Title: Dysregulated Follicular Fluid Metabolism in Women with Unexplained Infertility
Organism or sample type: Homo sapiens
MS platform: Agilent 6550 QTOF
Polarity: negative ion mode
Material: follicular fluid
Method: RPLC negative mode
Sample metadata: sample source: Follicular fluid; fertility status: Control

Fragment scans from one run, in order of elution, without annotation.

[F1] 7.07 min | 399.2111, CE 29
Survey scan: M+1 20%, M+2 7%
Ion m/z: 399.2094; 382.9571; 381.0351; 380.9569; 378.9720; 355.1561; 342.9747; 340.9773; 334.9568; 290.9545; 255.0035; 252.9854; 251.9889; 251.0226; 232.9781; 166.9885; 160.9984; 139.8861
INTENSITY: 100; 2; 3; 2; 3; 2; 3; 10; 2; 2; 2; 2; 2; 2; 3; 3; 3; 2

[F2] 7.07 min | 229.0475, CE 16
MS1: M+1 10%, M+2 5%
Ion m/z: 229.0476; 211.8721; 210.9660; 201.9749; 185.8701; 176.8960; 150.0960; 149.8781; 149.0923; 126.9668; 118.9846
INTENSITY: 16; 5; 5; 4; 10; 5; 14; 5; 100; 4; 6

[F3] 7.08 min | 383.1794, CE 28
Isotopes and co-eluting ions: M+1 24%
Ion m/z: 383.1801; 366.9689; 364.9954; 347.2232; 323.0049; 316.9924; 316.9752; 314.9731; 302.9610; 278.9768; 265.1379; 254.9808; 244.0029; 242.9874; 200.9913; 200.9516; 154.9767; 135.0348
INTENSITY: 100; 4; 3; 2; 2; 3; 3; 4; 3; 3; 3; 3; 3; 2; 2; 2; 2; 3

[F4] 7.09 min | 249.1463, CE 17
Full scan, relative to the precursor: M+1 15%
Ion m/z: 249.1464; 230.9881; 228.9800; 223.1064; 212.9904; 202.9886; 182.9756; 182.9481; 179.0971; 178.0599; 171.0763; 148.0525; 140.9848; 125.0107; 121.0199; 117.9977; 117.9501; 116.9903
INTENSITY: 100; 2; 3; 3; 4; 6; 3; 2; 2; 3; 3; 3; 3; 3; 4; 5; 2; 3

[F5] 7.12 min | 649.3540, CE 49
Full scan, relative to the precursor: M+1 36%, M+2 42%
Ion m/z: 601.3625; 600.3666; 599.3630; 166.0490
INTENSITY: 7; 33; 100; 38

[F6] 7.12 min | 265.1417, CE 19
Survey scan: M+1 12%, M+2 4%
Ion m/z: 265.1400; 244.9991; 226.9845; 185.8703; 178.9808; 149.1263; 133.0562; 120.0886; 118.9281; 114.0957; 109.9662
INTENSITY: 100; 2; 1; 1; 1; 2; 1; 1; 2; 1; 2

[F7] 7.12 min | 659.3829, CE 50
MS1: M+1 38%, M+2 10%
Ion m/z: 599.3636; 167.0525; 166.0496
INTENSITY: 6; 5; 100

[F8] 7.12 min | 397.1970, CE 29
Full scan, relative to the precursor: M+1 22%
Ion m/z: 397.1964; 378.9707; 354.9678; 340.9774; 314.9726; 300.9668; 297.9474; 266.0117; 260.9644; 252.9818; 206.9644; 203.0555; 174.1466; 171.8520; 171.0353; 164.9765; 158.9742; 136.0065
INTENSITY: 100; 2; 2; 2; 2; 2; 2; 2; 1; 3; 3; 3; 3; 4; 2; 2; 1; 2

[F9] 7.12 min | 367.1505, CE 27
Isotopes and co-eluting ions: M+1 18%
Ion m/z: 367.1508; 348.9840; 347.9381; 328.9663; 316.9819; 294.0304; 290.9797; 289.0026; 287.2318; 286.9971; 259.0468; 243.0034; 225.1079; 222.9968; 157.8056; 154.9872; 115.0727; 112.9978
INTENSITY: 100; 3; 2; 3; 2; 3; 3; 3; 3; 2; 3; 2; 3; 4; 5; 4; 3; 5

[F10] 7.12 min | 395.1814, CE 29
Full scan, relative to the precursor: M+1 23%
Ion m/z: 395.1812; 378.9659; 339.1541; 334.9858; 334.9666; 319.2131; 318.9759; 316.9943; 290.9777; 284.9842; 280.1935; 271.9595; 258.9941; 210.9855; 204.9933; 170.9828; 113.0191; 109.0644
INTENSITY: 100; 4; 4; 4; 3; 5; 3; 2; 3; 3; 3; 3; 3; 4; 3; 3; 6; 3

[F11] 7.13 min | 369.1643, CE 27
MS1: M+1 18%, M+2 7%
Ion m/z: 369.1639; 328.9845; 309.1089; 307.9712; 295.1889; 292.9807; 291.0933; 280.9362; 268.9950; 266.1139; 248.9834; 246.9875; 244.9724; 228.9849; 226.9839; 198.9871; 124.9966; 100.9577
INTENSITY: 100; 2; 1; 1; 1; 2; 1; 2; 2; 1; 2; 1; 2; 2; 2; 2; 2; 1

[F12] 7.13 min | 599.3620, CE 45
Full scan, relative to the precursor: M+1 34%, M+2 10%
Ion m/z: 599.3607; 442.9548; 436.8835; 430.8995; 398.9667; 287.0851; 277.7116; 266.1478; 258.9379; 257.1208; 229.0905; 215.1123; 209.0861; 208.9800; 138.9804; 122.9947; 121.9930; 112.9827
INTENSITY: 100; 2; 2; 1; 1; 1; 2; 1; 1; 3; 1; 2; 1; 2; 2; 1; 2; 2

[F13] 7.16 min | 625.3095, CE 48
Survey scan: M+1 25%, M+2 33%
Ion m/z: 536.9016; 442.9536; 337.0218; 308.9810; 249.1427; 248.1106; 227.9010; 216.9853; 164.0498; 160.8292; 153.0686; 143.0373; 132.9245; 129.0143; 128.9912; 117.0154; 112.9864; 112.9692
INTENSITY: 50; 45; 34; 42; 39; 44; 41; 39; 40; 69; 61; 94; 52; 37; 100; 41; 36; 44

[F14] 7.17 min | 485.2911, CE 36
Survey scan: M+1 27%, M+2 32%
Ion m/z: 449.3006; 449.2359; 448.2980; 329.2115; 322.9864; 316.9753; 300.9793; 288.9649; 287.9836; 281.9579; 270.9769; 252.9788; 228.9527; 199.1690; 187.0923; 146.9526; 115.0702; 113.0170
INTENSITY: 89; 30; 100; 37; 52; 31; 36; 34; 32; 40; 60; 33; 55; 37; 34; 34; 32; 93

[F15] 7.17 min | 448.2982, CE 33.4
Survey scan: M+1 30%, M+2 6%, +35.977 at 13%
Ion m/z: 448.2964; 411.0044; 404.3010; 387.3019; 387.2741; 386.2948; 344.9879; 331.2057; 309.0419; 284.9558; 266.9823; 243.0139; 242.9446; 225.0137; 204.0340; 158.9172; 158.9043; 148.9971
INTENSITY: 100; 3; 4; 4; 3; 10; 3; 5; 3; 3; 3; 3; 2; 3; 3; 3; 4; 7

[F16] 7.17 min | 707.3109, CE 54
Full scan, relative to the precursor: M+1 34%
Ion m/z: 600.3322; 599.3548; 361.9690; 361.9489; 348.0347; 342.9799; 317.9809; 267.1389; 266.1399; 265.1374; 264.9974; 237.0092; 216.9950; 205.8232; 183.8251; 166.0453; 156.9655; 127.0172
INTENSITY: 44; 100; 24; 29; 22; 20; 20; 31; 30; 99; 22; 21; 22; 29; 20; 60; 28; 37

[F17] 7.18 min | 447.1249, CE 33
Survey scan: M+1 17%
Ion m/z: 447.1245; 432.1004; 431.0945; 431.0287; 387.3007; 386.2950; 331.2175; 330.2099; 328.9779; 293.9724; 240.9837; 240.9691; 194.9907; 179.1217; 179.0067; 158.9154; 148.9960; 147.9821
INTENSITY: 100; 2; 3; 2; 5; 9; 3; 3; 5; 2; 3; 2; 3; 3; 3; 3; 16; 2

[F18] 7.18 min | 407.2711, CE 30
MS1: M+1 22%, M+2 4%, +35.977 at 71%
Ion m/z: 407.2704; 389.2634; 359.2567; 346.9839; 345.2735; 343.2553; 340.9775; 333.1948; 330.9385; 325.2445; 322.9913; 289.2095; 289.1837; 282.9888; 224.9825; 162.8340; 154.9828; 112.0114
INTENSITY: 100; 2; 3; 3; 7; 10; 3; 3; 3; 3; 3; 5; 3; 3; 2; 2; 4; 3

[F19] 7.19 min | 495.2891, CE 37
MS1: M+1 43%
Ion m/z: 495.2860; 478.9271; 477.9397; 332.2145; 331.2228; 312.9842; 290.9760; 271.2187; 268.9953; 244.9892; 225.1551; 122.9876; 117.9253; 115.0734; 114.9997; 114.0238; 113.0190; 101.0209
INTENSITY: 96; 10; 17; 12; 34; 8; 9; 55; 7; 7; 9; 10; 7; 26; 8; 8; 100; 9

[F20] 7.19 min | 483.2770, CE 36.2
Ion m/z: 449.3009; 448.2974; 427.2069; 400.2901; 399.2875; 386.3006; 340.9711; 334.9678; 331.2158; 322.9833; 322.9629; 302.9717; 290.9835; 272.9904; 266.9796; 252.9842; 199.1645; 166.9863
INTENSITY: 13; 100; 6; 7; 5; 13; 6; 6; 6; 7; 5; 9; 6; 6; 7; 6; 30; 6

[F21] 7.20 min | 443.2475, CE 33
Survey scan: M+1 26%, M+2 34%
Ion m/z: 417.1012; 408.2718; 407.2677; 406.9692; 404.9711; 385.1990; 353.9657; 337.0211; 322.9850; 306.9761; 234.9904; 218.9711; 187.7838; 178.9989; 167.9700; 148.9957; 118.9789; 100.0350
INTENSITY: 16; 16; 58; 13; 14; 17; 15; 19; 13; 14; 13; 13; 15; 16; 16; 100; 17; 13

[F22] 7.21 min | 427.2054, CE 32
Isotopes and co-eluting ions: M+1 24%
Ion m/z: 427.2024; 390.9731; 370.9710; 370.1664; 369.1643; 367.2420; 366.9725; 351.0012; 340.9669; 340.9348; 296.9747; 266.9768; 255.0018; 252.9647; 222.9919; 178.9900; 154.9825; 123.0701
INTENSITY: 100; 6; 3; 7; 15; 3; 4; 3; 5; 3; 6; 3; 4; 4; 3; 3; 3; 3

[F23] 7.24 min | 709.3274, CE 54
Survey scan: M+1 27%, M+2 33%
Ion m/z: 601.3699; 599.3500; 396.1826; 367.1478; 365.0027; 314.9710; 299.9942; 276.0892; 266.1141; 265.1407; 265.0759; 229.0486; 166.0401; 166.0263; 164.9817; 120.9883; 112.9885; 102.9718
INTENSITY: 7; 9; 17; 16; 11; 10; 8; 11; 11; 100; 9; 16; 20; 27; 14; 11; 8; 13

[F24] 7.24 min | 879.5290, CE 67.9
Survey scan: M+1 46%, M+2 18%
Ion m/z: 266.1437; 265.1412
INTENSITY: 12; 100

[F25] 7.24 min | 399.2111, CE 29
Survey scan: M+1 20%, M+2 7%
Ion m/z: 399.2106; 360.9287; 358.9697; 338.9487; 316.9574; 290.9798; 268.9230; 266.9801; 265.1337; 244.9692; 243.1719; 226.1342; 226.0544; 217.9896; 211.0133; 210.9855; 187.8696; 122.8607
INTENSITY: 100; 2; 2; 2; 3; 2; 2; 2; 2; 1; 2; 2; 2; 1; 1; 2; 2; 1

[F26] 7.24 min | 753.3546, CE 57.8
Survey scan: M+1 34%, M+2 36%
Ion m/z: 421.0471; 399.2379; 399.2100; 383.9898; 380.0560; 367.7752; 312.1554; 283.1225; 267.1488; 266.1253; 265.1415; 265.1029; 207.7810; 199.9658; 140.9159; 140.8888; 138.9198; 138.9018
INTENSITY: 30; 43; 19; 14; 23; 11; 34; 16; 13; 12; 100; 31; 23; 26; 16; 59; 40; 30

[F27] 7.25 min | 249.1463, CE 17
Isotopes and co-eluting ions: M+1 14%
Ion m/z: 249.1459; 230.9917; 230.9764; 229.9925; 228.9799; 221.0358; 212.0102; 206.0697; 202.9849; 201.9947; 190.9896; 184.9737; 182.9813; 181.0831; 177.0713; 164.9918; 157.0071; 105.0119
INTENSITY: 100; 2; 1; 2; 1; 3; 3; 2; 2; 1; 3; 3; 1; 1; 2; 3; 2; 1

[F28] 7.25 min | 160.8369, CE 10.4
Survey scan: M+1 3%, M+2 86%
Ion m/z: 145.9950; 142.9910; 125.8700; 120.9845; 119.0101; 118.0256; 114.9975
INTENSITY: 16; 10; 9; 28; 11; 61; 100

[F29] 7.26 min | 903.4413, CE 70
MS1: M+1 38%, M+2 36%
Ion m/z: 569.2610; 495.2779; 455.2442; 395.1852; 368.1493; 311.9499; 297.1316; 293.1765; 271.2176; 267.1380; 266.1477; 265.1395; 265.1209; 215.0111; 166.0497; 129.0069; 115.0204; 113.0008
INTENSITY: 16; 15; 24; 29; 15; 17; 14; 19; 13; 19; 29; 100; 43; 33; 16; 16; 17; 18

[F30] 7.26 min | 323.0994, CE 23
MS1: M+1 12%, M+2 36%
Ion m/z: 267.1381; 266.1428; 265.1408
INTENSITY: 6; 27; 100

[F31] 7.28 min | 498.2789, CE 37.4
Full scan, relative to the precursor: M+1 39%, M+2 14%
Ion m/z: 498.2767; 369.1486; 354.9889; 335.9552; 328.9774; 314.9814; 290.9779; 265.1436; 249.1488; 225.1811; 204.9852; 180.8778; 157.0055; 149.0033; 137.0211; 129.0069; 124.0050; 106.9774
INTENSITY: 100; 1; 2; 1; 3; 1; 2; 2; 1; 2; 1; 1; 1; 1; 1; 1; 3; 2

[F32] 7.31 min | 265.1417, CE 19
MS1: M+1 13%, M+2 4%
Ion m/z: 265.2512; 265.2233; 265.1413; 264.9621
INTENSITY: 1; 2; 100; 1

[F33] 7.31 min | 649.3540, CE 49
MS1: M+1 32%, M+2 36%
Ion m/z: 600.3646; 599.3608; 167.0502; 166.0497
INTENSITY: 34; 100; 5; 38

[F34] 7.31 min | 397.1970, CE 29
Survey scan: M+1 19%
Ion m/z: 397.1957; 362.9963; 341.1675; 330.9891; 329.9763; 326.9794; 316.9755; 315.0941; 309.9665; 298.9874; 294.9740; 273.0946; 271.0901; 264.9226; 249.0054; 230.9970; 217.0009; 138.0157
INTENSITY: 100; 2; 1; 1; 2; 1; 2; 1; 2; 1; 2; 1; 1; 2; 1; 1; 1; 2

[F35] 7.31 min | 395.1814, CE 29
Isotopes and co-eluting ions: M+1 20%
Ion m/z: 395.1807; 377.0017; 368.9657; 356.9716; 334.9729; 332.9623; 314.9706; 306.9638; 283.9855; 268.9689; 260.9925; 251.0213; 229.1331; 186.0792; 182.9999; 162.0224; 146.9824; 142.9911
INTENSITY: 100; 2; 4; 3; 2; 2; 3; 2; 3; 2; 2; 3; 4; 2; 2; 2; 2; 3

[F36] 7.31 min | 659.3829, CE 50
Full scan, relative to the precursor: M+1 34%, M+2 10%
Ion m/z: 599.3603; 168.0453; 167.0522; 166.0495
INTENSITY: 8; 6; 5; 100

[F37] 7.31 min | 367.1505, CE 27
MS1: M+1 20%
Ion m/z: 367.1501; 348.9829; 328.9671; 328.9420; 326.9909; 304.9722; 302.9445; 282.9788; 266.9854; 264.9857; 247.0039; 244.9997; 222.9917; 216.9618; 170.9850; 158.9921; 119.9984; 108.9864
INTENSITY: 100; 4; 3; 4; 3; 4; 3; 3; 4; 3; 3; 4; 3; 3; 5; 4; 4; 3

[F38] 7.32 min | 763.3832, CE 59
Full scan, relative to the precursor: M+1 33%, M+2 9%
Ion m/z: 599.3669; 499.2216; 418.9988; 404.9354; 375.9745; 340.9775; 293.1549; 267.1485; 266.1447; 265.1388; 265.1039; 265.0407; 229.0061; 226.9769; 224.9982; 161.0117; 150.8874; 148.9477
INTENSITY: 10; 13; 8; 6; 7; 8; 6; 21; 6; 100; 46; 13; 8; 15; 16; 12; 9; 11

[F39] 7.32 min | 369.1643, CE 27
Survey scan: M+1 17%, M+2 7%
Ion m/z: 369.1644; 352.9618; 330.9936; 292.9621; 291.1883; 290.9804; 265.1222; 259.9479; 254.2141; 232.9555; 224.9996; 221.0583; 218.9341; 157.9755; 154.9866; 142.9842; 122.9996; 100.9558
INTENSITY: 100; 2; 2; 2; 3; 2; 2; 3; 4; 2; 2; 3; 3; 5; 3; 2; 2; 2

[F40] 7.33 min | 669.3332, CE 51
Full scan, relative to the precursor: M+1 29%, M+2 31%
Ion m/z: 611.2194; 388.9868; 383.1800; 383.1571; 367.1418; 338.9673; 313.0226; 312.9602; 266.1480; 266.1074; 265.1398; 259.0897; 202.9546; 190.9862; 162.8349; 152.9863; 130.9575; 112.9828
INTENSITY: 11; 15; 11; 13; 11; 14; 13; 12; 16; 16; 100; 10; 12; 13; 20; 13; 10; 12

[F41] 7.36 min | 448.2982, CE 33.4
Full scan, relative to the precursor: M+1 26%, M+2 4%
Ion m/z: 448.2975; 429.0295; 405.2297; 402.2930; 390.2101; 387.2891; 386.2977; 386.2452; 384.2855; 368.2761; 346.2694; 331.2082; 330.9766; 330.2357; 230.9727; 148.9988; 138.0138; 115.0723
INTENSITY: 100; 1; 1; 4; 1; 5; 13; 2; 3; 1; 2; 3; 2; 1; 2; 2; 1; 2

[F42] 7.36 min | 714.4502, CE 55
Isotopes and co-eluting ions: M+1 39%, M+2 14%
Ion m/z: 267.1392; 266.1432; 265.1407
INTENSITY: 8; 20; 100

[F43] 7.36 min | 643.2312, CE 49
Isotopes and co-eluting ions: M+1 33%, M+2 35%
Ion m/z: 583.3619; 362.9467; 302.9816; 300.9864; 294.9919; 265.1385; 265.0982; 230.9917; 226.9979; 214.0368; 213.0642; 202.9570; 181.0068; 167.0702; 154.9522; 144.8663; 137.0205; 109.8915
INTENSITY: 42; 36; 41; 31; 34; 100; 31; 33; 55; 50; 31; 45; 29; 53; 30; 35; 33; 29

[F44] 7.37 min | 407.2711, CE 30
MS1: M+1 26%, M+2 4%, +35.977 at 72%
Ion m/z: 407.2704; 368.9838; 366.9798; 366.9477; 346.2718; 345.2696; 344.2646; 343.2592; 343.2307; 340.9199; 327.2505; 326.2299; 301.1596; 289.2025; 283.1990; 233.1769; 180.9668; 154.9873
INTENSITY: 100; 3; 4; 3; 6; 6; 3; 13; 3; 4; 3; 4; 3; 6; 3; 5; 3; 4

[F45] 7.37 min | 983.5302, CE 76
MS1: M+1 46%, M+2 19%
Ion m/z: 267.1380; 266.1447; 265.1408
INTENSITY: 6; 21; 100

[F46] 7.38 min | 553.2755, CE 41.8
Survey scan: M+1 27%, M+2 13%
Ion m/z: 271.2193; 267.1372; 266.1407; 265.1409
INTENSITY: 16; 5; 21; 100

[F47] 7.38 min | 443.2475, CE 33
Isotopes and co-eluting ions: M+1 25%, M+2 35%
Ion m/z: 426.9617; 407.2671; 407.2292; 382.9650; 364.9890; 363.0493; 338.9550; 314.9644; 290.9796; 265.9720; 265.1436; 263.0273; 256.9686; 250.9876; 224.0363; 208.9888; 148.9945; 131.0115
INTENSITY: 23; 100; 53; 23; 23; 27; 20; 36; 35; 22; 21; 22; 22; 25; 31; 21; 35; 25

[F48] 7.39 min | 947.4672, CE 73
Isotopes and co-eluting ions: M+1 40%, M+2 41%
Ion m/z: 499.2793; 498.2818; 487.2141; 400.2170; 399.1900; 398.2017; 341.1718; 340.0720; 284.9884; 265.1386; 265.0996; 230.9724; 188.9809; 153.0125; 152.9828; 151.0670; 136.0339; 133.0002
INTENSITY: 22; 18; 15; 18; 15; 15; 66; 14; 14; 100; 21; 14; 14; 12; 26; 23; 13; 16

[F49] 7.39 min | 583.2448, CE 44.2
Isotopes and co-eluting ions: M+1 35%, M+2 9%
Ion m/z: 312.9879; 299.1338; 285.1190; 284.9910; 255.1414; 255.1113; 254.1331; 253.1277; 242.1258; 241.1270; 239.1105; 228.1146; 227.1102; 224.0821; 213.0926; 186.0874; 160.0572; 122.0555
INTENSITY: 25; 30; 58; 23; 30; 19; 30; 73; 19; 37; 74; 32; 100; 29; 21; 23; 28; 34

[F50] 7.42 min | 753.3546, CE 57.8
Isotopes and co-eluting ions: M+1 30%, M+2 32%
Ion m/z: 466.9766; 434.9785; 399.2101; 397.2020; 379.1334; 370.9741; 369.1182; 342.9534; 319.9773; 305.1181; 267.1494; 266.1424; 265.1382
INTENSITY: 13; 7; 14; 8; 5; 6; 4; 15; 8; 8; 26; 29; 100

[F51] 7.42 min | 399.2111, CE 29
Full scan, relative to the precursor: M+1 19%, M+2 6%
Ion m/z: 399.2116; 381.9659; 378.8961; 338.9700; 320.9568; 317.1318; 290.9801; 267.1487; 267.0971; 265.1436; 265.0005; 256.9641; 254.9770; 253.9909; 135.0154; 128.9945; 116.9886; 100.9563
INTENSITY: 100; 1; 1; 1; 1; 2; 1; 1; 1; 2; 2; 2; 2; 2; 2; 3; 1; 3

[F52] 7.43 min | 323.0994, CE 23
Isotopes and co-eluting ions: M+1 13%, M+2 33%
Ion m/z: 266.1446; 265.1410
INTENSITY: 13; 100

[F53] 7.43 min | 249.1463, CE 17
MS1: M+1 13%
Ion m/z: 249.1451; 233.0230; 228.9903; 212.2111; 202.9558; 200.9863; 198.9920; 189.0740; 188.9925; 183.9720; 176.0524; 162.9947; 162.8350; 162.0410; 145.0008; 140.9918; 125.8589; 105.0131
INTENSITY: 100; 1; 2; 1; 1; 3; 2; 1; 1; 1; 1; 2; 3; 1; 1; 1; 3; 5

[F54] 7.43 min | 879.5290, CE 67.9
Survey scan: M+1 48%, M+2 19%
Ion m/z: 267.1387; 266.1411; 265.1412
INTENSITY: 7; 12; 100

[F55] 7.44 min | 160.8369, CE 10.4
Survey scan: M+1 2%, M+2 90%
Ion m/z: 160.8381; 142.9864; 118.0238; 117.0505
INTENSITY: 100; 16; 15; 14

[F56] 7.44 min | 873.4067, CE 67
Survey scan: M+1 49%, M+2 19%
Ion m/z: 267.1395; 266.1431; 265.1411
INTENSITY: 6; 16; 100

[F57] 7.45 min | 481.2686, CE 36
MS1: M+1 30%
Ion m/z: 449.2968; 448.2959; 399.2811; 386.3018; 331.2222; 329.1993; 272.9862; 199.1626; 113.0179
INTENSITY: 6; 100; 6; 9; 5; 4; 5; 9; 15

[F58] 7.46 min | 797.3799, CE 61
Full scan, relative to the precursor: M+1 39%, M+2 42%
Ion m/z: 509.2482; 399.1900; 399.1405; 268.9295; 267.1437; 266.1353; 265.1410; 251.1536; 234.9945; 226.0811; 202.9905; 154.8655; 145.0645; 116.0091
INTENSITY: 4; 11; 5; 4; 13; 8; 100; 4; 4; 5; 4; 4; 5; 8

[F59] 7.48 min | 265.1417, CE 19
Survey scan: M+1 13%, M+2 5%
Ion m/z: 265.2501; 265.2255; 265.1412
INTENSITY: 1; 3; 100

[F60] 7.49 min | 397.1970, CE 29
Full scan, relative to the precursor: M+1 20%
Ion m/z: 397.1955; 378.9702; 341.1703; 340.9912; 340.9517; 318.9774; 316.9455; 310.9465; 290.9804; 289.1346; 265.1458; 264.9626; 240.9830; 228.9587; 191.0470; 190.9814; 178.0550; 133.9010
INTENSITY: 100; 5; 3; 3; 5; 3; 4; 2; 4; 4; 3; 4; 2; 5; 4; 4; 3; 3

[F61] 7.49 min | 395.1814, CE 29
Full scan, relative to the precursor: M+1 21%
Ion m/z: 395.1800; 378.9848; 374.9750; 356.9784; 353.2311; 336.9884; 330.9824; 328.9390; 326.9598; 310.9687; 302.9688; 290.9804; 265.1378; 245.1091; 232.1363; 200.9867; 171.9287; 169.0444
INTENSITY: 100; 5; 5; 6; 3; 7; 5; 5; 2; 3; 5; 4; 5; 8; 4; 4; 8; 4

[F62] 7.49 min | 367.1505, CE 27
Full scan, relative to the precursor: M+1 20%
Ion m/z: 367.1516; 329.0122; 328.9774; 308.9751; 307.9710; 302.9572; 265.1356; 263.0104; 252.9869; 244.9727; 240.9453; 217.9952; 211.1174; 183.0001; 166.9800; 154.9870; 125.8854; 122.9804
INTENSITY: 100; 7; 4; 4; 4; 4; 5; 7; 8; 5; 4; 5; 4; 5; 5; 5; 4; 4

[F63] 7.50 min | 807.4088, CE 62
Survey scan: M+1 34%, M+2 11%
Ion m/z: 694.3649; 542.2479; 461.2384; 405.6617; 399.2100; 395.1859; 359.2064; 303.1388; 300.9781; 298.1418; 297.1474; 268.0267; 267.1476; 266.1362; 265.1412; 253.9861; 152.9712; 112.9681
INTENSITY: 6; 5; 5; 5; 7; 6; 9; 8; 6; 6; 13; 6; 5; 14; 100; 6; 11; 8

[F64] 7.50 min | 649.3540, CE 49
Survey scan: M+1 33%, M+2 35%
Ion m/z: 601.3665; 600.3643; 599.3631; 599.2435; 592.2324; 265.1415; 167.0619; 166.0493; 137.0212; 121.9939; 120.9930
INTENSITY: 11; 33; 100; 4; 4; 8; 6; 50; 7; 4; 4

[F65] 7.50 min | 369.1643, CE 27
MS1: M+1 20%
Ion m/z: 369.1650; 328.2579; 326.9825; 310.9736; 302.9763; 278.9837; 278.9339; 270.9818; 266.9828; 265.1330; 225.1079; 220.9943; 213.1452; 183.0057; 142.9827; 135.0404; 120.0517; 111.0775
INTENSITY: 100; 3; 2; 3; 5; 3; 3; 3; 4; 5; 4; 3; 3; 6; 3; 2; 2; 3

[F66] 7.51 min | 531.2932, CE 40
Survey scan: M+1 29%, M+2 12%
Ion m/z: 266.1446; 265.1412
INTENSITY: 16; 100

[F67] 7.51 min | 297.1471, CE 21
Ion m/z: 297.1451; 282.9843; 262.9877; 233.1785; 229.0952; 228.0272; 212.0440; 202.9843; 198.0268; 197.0191; 190.9875; 187.8551; 185.0094; 184.0119; 183.0061; 150.0051; 119.0451
INTENSITY: 100; 3; 3; 2; 3; 3; 3; 5; 3; 14; 4; 3; 7; 12; 57; 3; 4

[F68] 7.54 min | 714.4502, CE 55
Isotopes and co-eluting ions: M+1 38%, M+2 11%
Ion m/z: 267.1387; 266.1442; 265.1419
INTENSITY: 6; 13; 100

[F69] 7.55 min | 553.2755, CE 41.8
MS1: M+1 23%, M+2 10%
Ion m/z: 271.2219; 266.1446; 265.1413
INTENSITY: 5; 14; 100

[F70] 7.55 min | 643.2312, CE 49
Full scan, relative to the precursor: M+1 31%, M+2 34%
Ion m/z: 592.1501; 434.9639; 429.9894; 427.9771; 392.9180; 377.9278; 355.1714; 350.9836; 266.1368; 265.1399; 257.0800; 251.1163; 246.9828; 241.0209; 181.0082; 167.0507; 131.0317; 110.9825
INTENSITY: 26; 27; 45; 35; 30; 57; 25; 37; 46; 100; 30; 39; 51; 40; 35; 29; 34; 31

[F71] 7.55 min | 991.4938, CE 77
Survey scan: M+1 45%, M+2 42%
Ion m/z: 527.2193; 483.1947; 397.1831; 369.1658; 367.1538; 342.9542; 330.9954; 325.9595; 325.0533; 282.8180; 267.1306; 266.1366; 265.1408; 265.1090; 219.0576; 204.9810; 164.9921; 123.9941
INTENSITY: 16; 12; 10; 10; 14; 10; 15; 12; 10; 9; 13; 9; 100; 22; 15; 9; 12; 17

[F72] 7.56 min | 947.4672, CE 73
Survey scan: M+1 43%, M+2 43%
Ion m/z: 499.2696; 499.2119; 498.2776; 457.2175; 448.2811; 447.1014; 426.9922; 385.0684; 376.9737; 341.1724; 267.1390; 266.1347; 266.1151; 265.1421; 234.9952; 208.1338; 185.8607; 185.1162
INTENSITY: 14; 11; 18; 9; 11; 12; 9; 11; 9; 30; 14; 13; 9; 100; 11; 9; 11; 11

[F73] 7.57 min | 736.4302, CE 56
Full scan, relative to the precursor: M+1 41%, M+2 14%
Ion m/z: 266.1446; 265.1410
INTENSITY: 14; 100

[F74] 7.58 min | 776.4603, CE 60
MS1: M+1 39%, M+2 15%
Ion m/z: 267.1405; 266.1442; 265.1408
INTENSITY: 8; 16; 100
